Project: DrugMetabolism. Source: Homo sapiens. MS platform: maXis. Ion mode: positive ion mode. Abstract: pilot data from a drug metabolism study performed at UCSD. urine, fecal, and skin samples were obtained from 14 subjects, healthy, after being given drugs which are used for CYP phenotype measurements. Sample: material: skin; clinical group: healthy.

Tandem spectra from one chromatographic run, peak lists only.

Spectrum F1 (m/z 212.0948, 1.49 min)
MZ | Abund %
97.063 | 4.78
105.027 | 19.10
112.028 | 5.97
139.033 | 9.55
144.978 | 5.37
149.057 | 100.00
150.061 | 16.71
150.078 | 7.76
151.033 | 6.57
193.088 | 7.46
195.098 | 5.67
197.009 | 6.57
201.998 | 11.05
212.097 | 50.44

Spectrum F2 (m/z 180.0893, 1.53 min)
MZ | Abund %
118.045 | 6.03
120.051 | 7.90
121.075 | 5.40
125.082 | 6.03
143.102 | 6.86
150.079 | 5.40
151.070 | 6.45
157.969 | 3.33
161.057 | 4.78
162.081 | 8.31
170.929 | 4.78
171.085 | 100.00
173.054 | 5.20
177.007 | 4.37
180.090 | 43.24

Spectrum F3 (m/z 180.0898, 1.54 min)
MZ | Abund %
105.959 | 3.61
107.081 | 2.65
125.093 | 3.49
127.005 | 2.77
127.047 | 4.69
135.104 | 4.09
141.017 | 4.33
143.110 | 2.17
144.108 | 3.73
145.014 | 2.65
159.045 | 3.73
159.968 | 2.89
162.078 | 7.34
171.085 | 100.00
172.087 | 4.81
173.974 | 4.21
180.090 | 82.08

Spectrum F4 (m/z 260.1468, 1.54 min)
MZ | Abund %
88.963 | 10.51
90.944 | 5.41
107.947 | 7.32
110.103 | 5.10
125.094 | 16.88
128.960 | 5.41
133.098 | 8.28
143.103 | 79.30
147.981 | 10.83
151.067 | 10.19
170.978 | 5.41
171.083 | 65.92
175.979 | 8.28
177.982 | 9.55
180.092 | 100.00
181.051 | 9.23
183.064 | 6.37
183.973 | 5.41
187.008 | 10.19
188.985 | 5.41
199.002 | 5.73
200.985 | 7.01
201.987 | 11.79
221.116 | 6.37
222.982 | 7.01
228.005 | 7.01
231.079 | 6.37
235.999 | 5.73
236.090 | 6.05
238.735 | 6.05
243.032 | 15.60
245.040 | 6.69

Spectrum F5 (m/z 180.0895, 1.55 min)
MZ | Abund %
120.054 | 2.11
125.094 | 5.35
126.996 | 2.11
136.083 | 2.24
137.052 | 4.23
143.101 | 7.46
145.013 | 2.36
145.067 | 2.86
146.976 | 2.86
149.027 | 2.49
155.934 | 4.23
157.973 | 4.35
159.032 | 2.24
161.010 | 2.61
162.006 | 3.11
162.078 | 5.22
162.970 | 2.61
167.046 | 3.85
168.978 | 2.74
171.085 | 100.00
171.807 | 2.36
172.098 | 3.48
175.009 | 2.36
175.912 | 2.24
180.090 | 97.51

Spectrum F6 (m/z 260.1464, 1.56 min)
MZ | Abund %
86.090 | 5.94
97.103 | 8.65
107.080 | 14.32
109.059 | 7.30
125.061 | 4.86
125.096 | 7.30
132.953 | 6.22
143.105 | 58.40
144.104 | 4.60
148.990 | 9.19
159.030 | 6.49
162.079 | 10.27
171.084 | 100.00
179.070 | 7.57
180.090 | 54.59
188.982 | 8.11
190.948 | 4.32
197.045 | 6.76
201.997 | 8.11
209.080 | 7.57
213.008 | 7.84
215.139 | 7.03
217.050 | 5.94
217.076 | 9.73
228.006 | 4.86
229.015 | 6.76
231.089 | 5.68
232.046 | 7.30
239.045 | 4.86
242.063 | 8.65
243.042 | 5.14
253.117 | 6.76

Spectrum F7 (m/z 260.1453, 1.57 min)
MZ | Abund %
86.092 | 6.81
107.082 | 8.05
125.095 | 24.77
126.095 | 8.36
133.057 | 5.88
137.026 | 12.07
142.975 | 10.53
143.105 | 37.77
144.985 | 7.74
150.966 | 6.50
157.963 | 8.05
165.988 | 7.12
169.184 | 7.12
171.084 | 57.91
171.790 | 5.57
173.023 | 11.15
179.089 | 13.00
180.090 | 100.00
181.053 | 6.50
184.994 | 6.81
189.000 | 6.81
197.132 | 6.19
199.063 | 17.03
201.997 | 6.81
202.999 | 7.74
203.972 | 7.43
217.063 | 11.15
218.080 | 6.50
220.930 | 5.26
237.944 | 7.74
242.019 | 4.95
243.035 | 18.58
257.070 | 8.98

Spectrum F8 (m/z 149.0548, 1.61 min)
MZ | Abund %
93.066 | 2.11
105.033 | 18.69
130.976 | 4.34
131.965 | 2.63
132.000 | 2.24
138.072 | 5.53
138.125 | 3.03
149.059 | 100.00

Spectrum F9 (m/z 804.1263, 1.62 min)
MZ | Abund %
183.026 | 2.24
183.098 | 100.00
184.105 | 13.53
331.025 | 2.24
337.112 | 2.78
404.885 | 2.78
477.921 | 2.15
535.684 | 2.69
543.915 | 2.51
622.025 | 2.06
644.005 | 14.88
714.239 | 2.60
716.442 | 2.87

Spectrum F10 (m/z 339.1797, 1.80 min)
MZ | Abund %
181.082 | 53.03
182.081 | 4.64
337.053 | 2.20
337.105 | 100.00

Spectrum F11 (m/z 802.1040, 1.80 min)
MZ | Abund %
181.083 | 100.00
182.085 | 13.46
183.095 | 12.76
184.102 | 3.15
239.083 | 4.20
310.993 | 4.37
413.720 | 2.80
431.359 | 4.20
436.052 | 4.90
459.997 | 3.15
501.527 | 4.72
525.419 | 3.15
546.900 | 3.50
572.948 | 5.59
593.081 | 5.77
595.259 | 3.32
602.154 | 4.37
612.961 | 4.90
621.878 | 4.02
622.035 | 3.85
644.013 | 7.52
645.016 | 8.57
653.182 | 4.02
680.181 | 3.15
682.000 | 3.32
703.122 | 3.50
728.938 | 2.97
737.938 | 2.80
765.930 | 3.67

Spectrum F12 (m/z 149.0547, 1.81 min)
MZ | Abund %
81.066 | 5.16
102.008 | 4.95
104.026 | 6.67
105.029 | 20.86
108.029 | 5.59
121.045 | 4.30
123.078 | 3.44
133.039 | 6.67
149.057 | 100.00

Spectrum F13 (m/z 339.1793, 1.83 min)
MZ | Abund %
181.083 | 46.80
182.089 | 6.38
183.089 | 3.33
183.113 | 2.03
191.026 | 2.39
330.952 | 2.10
337.047 | 2.10
337.105 | 100.00
337.162 | 3.77

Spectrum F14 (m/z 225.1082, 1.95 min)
MZ | Abund %
97.020 | 4.64
114.966 | 5.80
131.082 | 4.93
137.095 | 7.24
150.062 | 5.80
165.091 | 5.22
171.029 | 10.14
180.062 | 8.40
181.940 | 5.80
184.966 | 6.67
193.043 | 7.82
194.067 | 15.08
194.962 | 5.80
195.970 | 6.09
199.884 | 4.64
201.075 | 5.80
203.018 | 6.38
204.967 | 5.51
207.104 | 6.09
213.063 | 9.86
225.107 | 100.00

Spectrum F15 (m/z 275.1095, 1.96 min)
MZ | Abund %
97.063 | 2.75
109.061 | 3.76
113.960 | 2.60
114.087 | 3.32
161.941 | 2.60
195.015 | 4.48
199.011 | 2.89
213.080 | 3.32
216.126 | 4.19
217.103 | 8.53
225.026 | 2.75
227.036 | 3.90
229.080 | 2.89
231.942 | 2.75
234.029 | 3.32
239.042 | 3.18
245.075 | 2.46
259.122 | 3.18
270.963 | 4.91
275.109 | 100.00

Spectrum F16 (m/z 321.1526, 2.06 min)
MZ | Abund %
151.037 | 4.72
153.019 | 3.63
183.068 | 3.63
192.114 | 5.99
203.935 | 2.90
215.084 | 4.35
223.132 | 3.81
225.983 | 5.26
230.102 | 4.72
235.025 | 5.26
243.897 | 3.81
248.081 | 4.90
249.071 | 3.99
261.103 | 3.45
272.965 | 3.09
274.043 | 5.08
285.090 | 4.35
286.962 | 3.09
296.894 | 2.90
303.102 | 5.08
303.143 | 47.00
304.150 | 12.89
306.081 | 3.45
313.900 | 5.08
319.102 | 10.16
319.138 | 3.45
321.154 | 100.00

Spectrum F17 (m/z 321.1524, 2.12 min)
MZ | Abund %
98.969 | 2.34
123.044 | 2.60
139.036 | 3.90
149.010 | 2.34
163.048 | 2.34
165.087 | 3.90
206.944 | 4.81
211.022 | 2.86
217.050 | 3.64
231.067 | 4.55
255.062 | 4.03
261.093 | 2.21
263.203 | 3.51
269.148 | 2.60
279.996 | 2.47
280.177 | 2.73
285.087 | 4.03
288.129 | 2.34
303.142 | 74.27
303.185 | 2.86
304.258 | 3.12
319.113 | 4.16
319.150 | 3.51
319.226 | 6.24
321.151 | 100.00

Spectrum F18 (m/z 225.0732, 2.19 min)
MZ | Abund %
95.049 | 8.54
115.072 | 7.17
121.097 | 4.96
123.078 | 8.26
127.107 | 4.96
133.095 | 5.23
140.991 | 6.61
149.090 | 6.88
151.020 | 7.17
151.112 | 5.51
161.909 | 4.68
162.008 | 8.81
163.034 | 14.05
164.069 | 10.74
164.117 | 6.34
167.107 | 5.51
169.046 | 11.30
177.057 | 5.23
179.105 | 9.92
183.062 | 8.81
186.030 | 8.26
193.044 | 8.54
194.021 | 6.06
201.043 | 5.51
203.876 | 5.23
206.984 | 6.06
207.098 | 5.23
207.146 | 9.09
209.013 | 5.23
209.077 | 6.06
209.160 | 9.64
209.182 | 6.61
215.069 | 5.23
223.085 | 4.68
225.072 | 100.00

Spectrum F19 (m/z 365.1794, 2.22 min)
MZ | Abund %
112.086 | 1.51
133.023 | 1.51
147.076 | 1.95
161.058 | 1.37
167.074 | 4.40
169.071 | 1.66
174.965 | 1.37
183.972 | 1.59
185.089 | 2.02
199.075 | 1.44
203.061 | 1.66
211.028 | 1.95
218.105 | 2.09
221.065 | 1.51
223.106 | 2.31
225.005 | 1.37
226.081 | 2.02
245.006 | 2.38
249.115 | 1.73
251.076 | 2.16
277.093 | 1.37
286.054 | 2.67
289.049 | 1.37
296.167 | 1.59
297.071 | 1.88
303.122 | 1.80
321.116 | 3.10
324.201 | 3.96
329.101 | 1.66
336.183 | 2.02
343.023 | 2.09
345.134 | 3.10
346.225 | 2.09
347.171 | 31.23
348.178 | 2.09
365.179 | 100.00

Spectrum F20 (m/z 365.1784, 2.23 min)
MZ | Abund %
116.067 | 1.30
138.052 | 1.41
149.019 | 1.14
155.104 | 1.36
163.041 | 1.30
167.069 | 1.30
176.109 | 2.11
181.054 | 1.36
184.052 | 1.41
185.046 | 1.90
188.068 | 1.52
211.072 | 1.25
215.093 | 1.63
225.094 | 1.36
234.086 | 1.57
235.099 | 1.57
243.101 | 1.14
265.991 | 1.90
268.071 | 1.25
271.113 | 1.52
294.957 | 1.14
299.198 | 1.52
300.049 | 1.19
301.146 | 1.14
302.062 | 1.41
319.109 | 1.68
329.123 | 1.19
337.063 | 1.36
347.170 | 29.83
347.327 | 1.57
348.182 | 2.55
349.129 | 1.14
349.167 | 1.36
357.112 | 2.39
363.161 | 5.37
365.178 | 100.00

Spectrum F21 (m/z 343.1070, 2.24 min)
MZ | Abund %
86.026 | 6.79
105.031 | 11.21
163.074 | 100.00
164.080 | 7.97
177.093 | 7.67
181.047 | 53.37
183.089 | 6.79
184.068 | 11.51
185.079 | 8.26
187.971 | 7.97
199.059 | 7.97
212.017 | 7.67
221.069 | 8.56
229.008 | 7.37
229.049 | 8.26
229.120 | 8.56
242.101 | 7.37
259.142 | 7.67
266.067 | 6.79
267.160 | 7.67
270.088 | 6.49
274.129 | 11.21
276.061 | 7.37
277.107 | 8.26
279.092 | 6.49
279.154 | 7.08
293.942 | 10.03
304.916 | 9.44
307.970 | 10.03
308.096 | 9.44
319.017 | 6.49
326.062 | 6.79
327.081 | 7.08
328.094 | 8.26
341.162 | 11.51
341.188 | 11.51

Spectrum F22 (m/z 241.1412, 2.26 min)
MZ | Abund %
85.061 | 7.29
87.039 | 6.78
95.046 | 6.28
99.038 | 4.77
101.065 | 6.28
113.057 | 7.04
119.078 | 4.02
121.062 | 4.77
125.063 | 5.53
139.077 | 5.03
153.052 | 6.03
161.131 | 4.52
163.071 | 5.28
164.081 | 6.78
181.043 | 6.53
181.085 | 9.05
183.013 | 4.02
183.061 | 4.77
197.103 | 6.03
199.028 | 4.27
200.028 | 4.27
201.996 | 7.29
205.132 | 8.29
208.009 | 6.28
215.053 | 4.77
215.123 | 4.27
216.913 | 5.28
217.018 | 11.81
219.047 | 11.81
219.175 | 4.52
223.109 | 6.28
223.144 | 6.03
229.068 | 8.80
239.109 | 5.53
241.141 | 100.00

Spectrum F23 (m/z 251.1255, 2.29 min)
MZ | Abund %
105.030 | 3.63
109.056 | 3.30
123.092 | 3.63
130.044 | 2.75
133.096 | 3.19
153.069 | 3.41
185.914 | 2.31
191.010 | 3.30
197.116 | 2.75
203.014 | 2.97
204.054 | 2.20
205.044 | 2.20
209.054 | 4.73
210.932 | 1.98
212.047 | 2.53
215.142 | 2.64
216.054 | 2.86
217.078 | 2.97
221.045 | 2.20
222.065 | 3.08
227.876 | 2.20
229.101 | 1.98
233.117 | 3.08
233.135 | 2.42
238.081 | 1.87
251.125 | 100.00

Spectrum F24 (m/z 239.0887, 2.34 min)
MZ | Abund %
85.047 | 6.16
89.056 | 6.40
97.063 | 7.82
109.054 | 7.11
109.088 | 4.74
121.094 | 4.27
123.042 | 9.24
125.093 | 5.45
126.023 | 5.69
146.062 | 4.03
151.022 | 6.87
151.073 | 6.16
154.023 | 4.74
163.082 | 9.95
164.057 | 6.16
164.079 | 4.74
175.072 | 7.58
176.116 | 6.16
178.085 | 4.98
181.083 | 4.98
193.080 | 7.11
198.051 | 9.95
205.084 | 6.63
207.145 | 5.92
218.009 | 7.35
223.096 | 4.50
223.134 | 6.63
231.055 | 4.98
239.087 | 100.00

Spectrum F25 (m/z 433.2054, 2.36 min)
MZ | Abund %
123.042 | 4.18
132.101 | 2.35
151.036 | 17.00
163.034 | 2.80
178.060 | 2.23
181.050 | 2.40
244.120 | 2.18
251.126 | 2.12
267.050 | 2.69
269.199 | 2.23
285.074 | 2.52
303.087 | 100.00
304.091 | 20.90
431.207 | 3.03
433.204 | 53.86

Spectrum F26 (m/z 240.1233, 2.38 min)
MZ | Abund %
82.060 | 3.76
94.049 | 3.76
98.968 | 2.82
105.032 | 2.66
113.059 | 2.82
124.034 | 5.01
126.052 | 59.96
127.085 | 4.07
141.961 | 4.23
146.934 | 3.13
151.074 | 3.44
151.101 | 3.44
155.072 | 3.60
156.998 | 3.60
158.988 | 4.38
161.106 | 2.82
163.070 | 3.91
164.080 | 4.23
171.119 | 2.66
174.971 | 2.82
179.050 | 3.60
181.145 | 5.63
187.074 | 2.66
207.137 | 2.97
218.148 | 2.82
219.011 | 3.44
223.083 | 2.66
223.116 | 11.58
225.075 | 5.16
240.122 | 100.00

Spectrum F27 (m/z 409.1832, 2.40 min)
MZ | Abund %
106.027 | 2.22
124.038 | 2.62
206.088 | 2.07
221.154 | 2.12
268.081 | 3.43
321.118 | 1.77
349.186 | 4.09
407.190 | 87.26
409.185 | 100.00

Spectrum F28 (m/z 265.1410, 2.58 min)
MZ | Abund %
99.042 | 4.60
107.078 | 6.34
121.101 | 3.23
125.057 | 3.61
157.052 | 3.73
158.997 | 3.73
170.066 | 2.61
171.081 | 4.10
172.137 | 3.85
174.069 | 3.85
176.101 | 2.74
178.995 | 2.61
179.073 | 2.98
185.017 | 3.73
188.111 | 3.11
189.122 | 2.98
201.068 | 2.49
203.106 | 3.23
204.079 | 3.98
205.082 | 2.86
207.069 | 3.11
207.098 | 31.35
208.108 | 7.09
211.075 | 2.61
212.078 | 3.61
221.060 | 5.72
221.122 | 3.23
229.122 | 2.74
235.092 | 4.10
248.095 | 2.61
248.166 | 3.48
248.230 | 2.98
249.112 | 3.23
249.144 | 2.74
257.076 | 4.73
265.139 | 100.00

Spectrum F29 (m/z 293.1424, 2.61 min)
MZ | Abund %
111.003 | 3.44
123.034 | 3.44
129.089 | 3.28
136.060 | 3.44
155.071 | 4.75
160.991 | 5.08
166.130 | 3.28
167.034 | 3.93
177.021 | 4.43
180.074 | 3.93
183.080 | 5.90
191.069 | 3.61
209.112 | 7.54
217.116 | 3.77
218.095 | 5.90
226.046 | 3.61
226.107 | 3.77
233.082 | 5.57
235.092 | 4.43
237.088 | 11.80
244.080 | 7.21
249.112 | 15.58
251.077 | 3.77
252.119 | 4.26
259.082 | 3.93
267.183 | 4.26
271.043 | 4.26
271.133 | 16.06
273.065 | 4.92
275.013 | 3.77
277.101 | 4.92
279.139 | 4.92
285.165 | 5.90
291.122 | 6.40
291.210 | 6.40
293.141 | 100.00

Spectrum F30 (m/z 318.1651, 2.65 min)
MZ | Abund %
123.117 | 12.19
129.050 | 8.44
133.059 | 8.75
137.055 | 21.56
147.080 | 10.00
149.058 | 21.88
150.059 | 33.13
151.038 | 16.25
166.986 | 8.44
167.068 | 9.38
174.109 | 14.06
177.055 | 66.55
193.088 | 9.38
195.097 | 14.06
199.074 | 8.44
200.093 | 10.31
212.076 | 25.93
219.130 | 8.75
221.064 | 12.19
235.148 | 9.06
239.114 | 10.31
246.157 | 8.75
252.193 | 13.12
258.089 | 12.82
262.127 | 11.25
265.146 | 15.00
270.208 | 32.18
271.212 | 16.87
280.138 | 21.25
283.115 | 9.06
289.084 | 8.75
298.147 | 14.69
301.099 | 24.38
316.152 | 11.25
316.211 | 52.49
318.167 | 100.00

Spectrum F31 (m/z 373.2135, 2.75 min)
MZ | Abund %
89.055 | 43.63
102.064 | 10.80
107.022 | 7.13
109.070 | 8.42
121.099 | 7.34
123.079 | 10.15
124.080 | 7.78
133.098 | 74.51
134.106 | 11.66
135.078 | 7.78
137.093 | 58.11
138.098 | 7.56
144.076 | 19.87
149.133 | 22.03
163.146 | 10.37
166.089 | 61.57
173.132 | 11.66
177.109 | 11.88
188.102 | 25.93
191.141 | 100.00
192.145 | 9.50
209.153 | 40.38
210.158 | 7.56
211.171 | 7.78
212.144 | 7.34
221.138 | 18.14
232.131 | 16.63
242.125 | 9.72
253.102 | 7.78
283.182 | 11.44
289.069 | 8.42
294.162 | 9.94
330.002 | 7.34
351.196 | 13.17
371.198 | 7.99
373.218 | 11.23

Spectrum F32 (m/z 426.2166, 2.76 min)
MZ | Abund %
89.055 | 2.26
129.092 | 1.41
133.083 | 5.18
135.078 | 1.41
162.066 | 1.96
163.074 | 2.31
165.078 | 1.41
167.069 | 8.56
168.072 | 7.55
179.068 | 1.96
192.075 | 1.46
193.074 | 1.61
202.092 | 1.66
214.120 | 1.46
225.086 | 1.61
243.119 | 1.61
264.109 | 1.86
265.157 | 1.96
273.101 | 1.56
274.082 | 2.11
295.120 | 1.51
323.188 | 1.61
334.129 | 1.91
336.124 | 1.76
338.073 | 2.01
351.179 | 2.01
355.151 | 2.21
356.162 | 2.52
415.225 | 2.47
415.722 | 2.01
418.215 | 1.71
423.243 | 2.01
423.699 | 2.72
423.883 | 1.46
424.200 | 5.54
426.216 | 100.00

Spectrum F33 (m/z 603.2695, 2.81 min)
MZ | Abund %
227.059 | 6.11
245.069 | 12.45
263.081 | 9.50
264.085 | 2.43
291.118 | 2.21
415.165 | 100.00
416.169 | 19.53
417.168 | 2.94
433.176 | 2.46

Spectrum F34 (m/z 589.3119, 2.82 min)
MZ | Abund %
89.054 | 5.91
95.046 | 2.22
133.083 | 6.08
177.108 | 3.35
213.113 | 3.11
221.117 | 1.67
231.122 | 1.84
243.118 | 1.71
247.094 | 2.53
287.148 | 2.56
291.118 | 2.56
305.133 | 1.88
307.154 | 10.63
308.164 | 1.71
309.168 | 2.80
315.087 | 1.67
349.162 | 2.32
377.210 | 1.88
393.200 | 1.71
401.149 | 2.87
415.165 | 2.73
415.254 | 2.49
419.225 | 2.39
558.017 | 2.02
571.297 | 1.67
578.323 | 5.57
578.820 | 5.40
579.326 | 3.69
579.824 | 3.31
585.325 | 1.67
586.302 | 25.54
586.801 | 19.07
587.270 | 3.38
587.310 | 6.02
587.808 | 2.32
589.311 | 100.00

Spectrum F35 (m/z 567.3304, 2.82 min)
MZ | Abund %
87.040 | 17.94
89.056 | 69.59
133.083 | 96.31
153.053 | 23.44
176.106 | 17.21
177.112 | 60.43
206.121 | 15.75
219.082 | 18.68
239.140 | 15.38
262.119 | 15.38
265.141 | 28.57
269.140 | 15.38
283.172 | 29.29
283.333 | 15.38
287.151 | 24.53
297.123 | 18.68
305.141 | 18.68
307.152 | 100.00
309.165 | 30.39
322.171 | 17.94
323.150 | 51.27
324.146 | 17.94
331.172 | 15.75
337.106 | 28.57
338.109 | 16.47
360.210 | 18.68
363.142 | 18.68
367.215 | 16.47
371.225 | 15.02
381.156 | 14.65
419.232 | 16.47
463.258 | 20.51
503.282 | 15.02
564.288 | 63.00
564.796 | 38.09
565.294 | 42.83

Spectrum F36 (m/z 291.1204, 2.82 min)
MZ | Abund %
105.032 | 1.83
117.067 | 1.99
121.053 | 1.99
123.041 | 3.07
125.094 | 2.57
142.998 | 1.66
153.056 | 2.82
155.109 | 1.66
159.107 | 1.66
161.132 | 2.49
163.107 | 2.49
178.070 | 1.99
185.051 | 2.74
193.084 | 1.74
193.122 | 1.91
201.007 | 2.33
208.039 | 1.91
209.096 | 3.49
212.069 | 2.41
212.097 | 2.99
221.111 | 2.33
231.094 | 1.91
233.081 | 2.16
233.113 | 1.83
238.087 | 2.57
241.072 | 1.58
247.132 | 2.33
255.122 | 2.33
259.081 | 1.83
261.095 | 2.16
263.078 | 1.66
266.046 | 2.41
267.028 | 1.83
269.047 | 2.08
282.140 | 2.24
291.120 | 100.00

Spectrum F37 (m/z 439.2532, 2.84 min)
MZ | Abund %
87.038 | 6.78
89.056 | 100.00
122.059 | 5.84
124.080 | 5.46
133.083 | 74.76
134.089 | 5.65
138.104 | 6.21
144.077 | 58.40
144.105 | 5.46
145.073 | 9.42
155.092 | 6.21
165.090 | 7.72
166.088 | 58.40
171.095 | 5.65
177.094 | 6.03
177.111 | 24.11
178.112 | 8.10
188.079 | 5.65
188.104 | 47.66
199.125 | 6.21
210.117 | 25.98
221.141 | 18.46
232.124 | 6.78
234.118 | 6.21
254.141 | 5.84
265.102 | 5.46
283.175 | 12.05
331.181 | 6.03
347.164 | 5.65
377.164 | 8.66
391.189 | 7.34
437.222 | 18.84
437.249 | 46.51

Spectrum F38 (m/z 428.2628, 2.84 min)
MZ | Abund %
87.038 | 15.04
89.056 | 100.00
102.062 | 11.65
111.069 | 5.93
118.093 | 6.99
124.078 | 20.97
133.084 | 92.98
151.086 | 6.78
155.097 | 45.75
163.073 | 7.84
164.103 | 8.26
168.106 | 11.23
177.111 | 85.14
199.119 | 18.64
211.152 | 7.84
215.018 | 6.78
219.139 | 5.93
221.137 | 9.32
232.136 | 8.90
235.131 | 6.14
236.137 | 6.78
243.200 | 5.93
258.069 | 8.90
265.159 | 9.11
297.167 | 9.75
311.080 | 6.14
324.819 | 7.20
367.116 | 8.90
382.177 | 7.84
391.242 | 6.36
392.211 | 7.20
392.244 | 6.78
393.264 | 6.78
417.736 | 9.11
425.217 | 12.71
426.244 | 10.81

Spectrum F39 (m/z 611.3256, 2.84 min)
MZ | Abund %
87.035 | 1.44
89.056 | 3.46
133.078 | 2.15
177.110 | 5.92
249.127 | 1.28
261.133 | 3.42
265.140 | 1.54
272.157 | 1.41
277.094 | 1.54
295.156 | 1.34
297.153 | 1.47
305.169 | 2.21
307.149 | 2.18
311.186 | 3.11
325.141 | 1.38
325.203 | 2.27
333.169 | 1.41
337.100 | 2.85
352.186 | 1.57
365.153 | 3.07
367.179 | 1.54
367.216 | 3.33
403.243 | 1.41
481.262 | 2.43
491.255 | 1.47
499.062 | 1.54
600.336 | 7.65
600.850 | 3.39
601.335 | 2.02
606.212 | 1.31
608.316 | 24.29
608.819 | 14.50
609.245 | 1.57
609.319 | 6.59
609.821 | 1.50
611.325 | 100.00

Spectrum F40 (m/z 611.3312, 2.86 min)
MZ | Abund %
89.055 | 28.08
133.083 | 28.71
175.096 | 5.15
177.112 | 17.50
184.069 | 3.79
195.121 | 3.79
224.170 | 4.33
239.161 | 3.79
241.116 | 3.79
242.144 | 5.51
261.148 | 4.33
265.164 | 4.24
283.178 | 4.33
287.145 | 7.85
296.148 | 5.23
307.156 | 3.97
325.193 | 5.23
331.176 | 4.51
337.101 | 3.61
338.111 | 4.06
344.145 | 3.97
365.139 | 9.75
415.244 | 3.79
463.250 | 3.52
464.264 | 3.88
496.188 | 8.58
496.682 | 6.86
511.208 | 4.06
514.298 | 3.61
533.164 | 4.60
567.339 | 6.05
600.332 | 18.86
608.316 | 17.96
608.811 | 11.10
609.333 | 16.52
611.323 | 100.00
